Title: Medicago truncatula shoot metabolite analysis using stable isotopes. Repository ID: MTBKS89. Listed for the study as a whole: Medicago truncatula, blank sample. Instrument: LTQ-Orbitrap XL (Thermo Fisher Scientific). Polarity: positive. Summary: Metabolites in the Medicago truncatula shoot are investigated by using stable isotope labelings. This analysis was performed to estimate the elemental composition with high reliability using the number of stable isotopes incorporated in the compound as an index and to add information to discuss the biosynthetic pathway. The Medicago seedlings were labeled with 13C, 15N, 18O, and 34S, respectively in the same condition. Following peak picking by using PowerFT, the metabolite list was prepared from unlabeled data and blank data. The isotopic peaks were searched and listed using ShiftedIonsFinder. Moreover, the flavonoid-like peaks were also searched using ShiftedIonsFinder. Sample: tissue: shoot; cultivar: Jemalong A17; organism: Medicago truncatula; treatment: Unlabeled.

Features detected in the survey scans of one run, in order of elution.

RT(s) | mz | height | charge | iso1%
1307 | 209.157 | 2.4e5 | - | -
1307 | 607.272 | 1.2e5 | 1 | 31
1307 | 993.394 | 1.2e5 | 1 | 45
1309 | 327.065 | 4.0e5 | 1 | 15
1309 | 492.230 | 2.2e5 | - | -
1309 | 559.171 | 2.0e5 | 1 | 23
1309 | 548.308 | 1.8e5 | 1 | 30
1309 | 492.262 | 1.6e5 | 1 | 16
1309 | 361.140 | 1.6e5 | - | -
1310 | 230.103 | 6.3e5 | 1 | 9
1310 | 658.236 | 3.5e5 | - | -
1310 | 542.214 | 2.1e5 | - | -
1310 | 587.272 | 2.1e5 | - | -
1310 | 786.304 | 1.5e5 | 1 | 42
1312 | 448.182 | 4.9e5 | 1 | 19
1312 | 546.209 | 4.1e5 | 1 | 25
1312 | 826.372 | 3.4e5 | 1 | 45
1312 | 299.161 | 2.9e5 | - | -
1312 | 277.600 | 2.3e5 | 2 | 26
1312 | 831.328 | 1.4e5 | - | -
1312 | 266.092 | 1.4e5 | - | -
1312 | 535.146 | 1.3e5 | - | -
1314 | 380.192 | 5.6e5 | 1 | 18
1314 | 357.116 | 5.1e5 | 1 | 14
1314 | 540.245 | 2.5e5 | 1 | 29
1314 | 431.156 | 2.5e5 | 1 | 18
1314 | 383.207 | 2.0e5 | - | -
1314 | 709.199 | 1.7e5 | 1 | 36
1314 | 512.204 | 1.5e5 | - | -
1314 | 219.102 | 1.2e5 | - | -
1316 | 523.146 | 3.3e5 | 1 | 27
1316 | 530.214 | 3.1e5 | 1 | 27
1316 | 218.103 | 2.9e5 | - | -
1316 | 397.186 | 2.3e5 | - | -
1316 | 559.240 | 1.5e5 | - | -
1316 | 888.352 | 1.5e5 | 1 | 45
1318 | 576.266 | 4.9e5 | 1 | 28
1318 | 216.065 | 3.5e5 | - | -
1318 | 231.050 | 2.8e5 | - | -
1318 | 802.372 | 2.7e5 | - | -
1318 | 884.414 | 2.7e5 | 1 | 36
1318 | 405.130 | 1.6e5 | - | -
1318 | 357.155 | 1.5e5 | - | -
1318 | 105.018 | 1.3e5 | - | -
1318 | 581.222 | 1.3e5 | - | -
1320 | 431.123 | 2.2e5 | - | -
1320 | 536.271 | 1.8e5 | 1 | 25
1322 | 450.161 | 3.7e5 | - | -
1322 | 167.013 | 3.0e5 | 1 | 6
1322 | 433.135 | 1.7e5 | - | -
1322 | 478.193 | 1.7e5 | - | -
1324 | 518.261 | 2.4e5 | 1 | 27
1324 | 323.088 | 2.2e5 | - | -
1324 | 453.234 | 1.2e5 | - | -
1326 | 274.069 | 4.1e5 | 1 | 14
1326 | 207.138 | 3.0e5 | 1 | 12
1326 | 495.185 | 2.3e5 | 1 | 28
1326 | 297.145 | 2.2e5 | - | -
1326 | 104.034 | 1.3e5 | - | -
1326 | 175.039 | 1.3e5 | - | -
1326 | 234.076 | 1.2e5 | - | -
1328 | 457.208 | 6.5e5 | 1 | 25
1328 | 212.119 | 5.8e5 | 1 | 15
1328 | 629.243 | 5.7e5 | 1 | 26
1328 | 475.218 | 5.4e5 | - | -
1328 | 365.085 | 5.0e5 | 1 | 14
1328 | 556.261 | 4.2e5 | - | -
1328 | 652.319 | 3.3e5 | 1 | 38
1328 | 211.542 | 3.0e5 | 2 | 20
1328 | 469.265 | 3.0e5 | 1 | 21
1328 | 966.383 | 2.9e5 | - | -
1328 | 388.161 | 2.9e5 | - | -
1328 | 521.224 | 2.2e5 | - | -
1328 | 438.198 | 1.8e5 | - | -
1328 | 439.197 | 1.4e5 | - | -
1328 | 323.107 | 1.3e5 | - | -
1328 | 539.235 | 1.3e5 | - | -
1328 | 561.216 | 1.2e5 | - | -
1330 | 490.229 | 4.5e5 | 1 | 25
1330 | 290.197 | 1.6e5 | - | -
1330 | 847.374 | 1.3e5 | - | -
1332 | 526.219 | 6.4e5 | 1 | 27
1332 | 468.245 | 5.6e5 | 1 | 24
1332 | 349.150 | 3.7e5 | - | -
1332 | 289.165 | 3.4e5 | - | -
1332 | 436.182 | 1.5e5 | 1 | 30
1332 | 558.277 | 1.2e5 | - | -
1332 | 381.249 | 1.2e5 | 1 | 22
1334 | 384.187 | 5.9e5 | 1 | 17
1334 | 665.283 | 3.9e5 | 1 | 42
1334 | 448.182 | 3.6e5 | 1 | 19
1334 | 431.156 | 2.4e5 | 1 | 17
1334 | 389.142 | 1.8e5 | - | -
1334 | 476.214 | 1.5e5 | - | -
1334 | 134.045 | 1.4e5 | - | -
1334 | 471.187 | 1.4e5 | - | -
1334 | 367.161 | 1.3e5 | - | -
1336 | 383.171 | 7.9e5 | 1 | 20
1336 | 423.163 | 4.4e5 | 1 | 21
1336 | 402.140 | 3.7e5 | 1 | 19
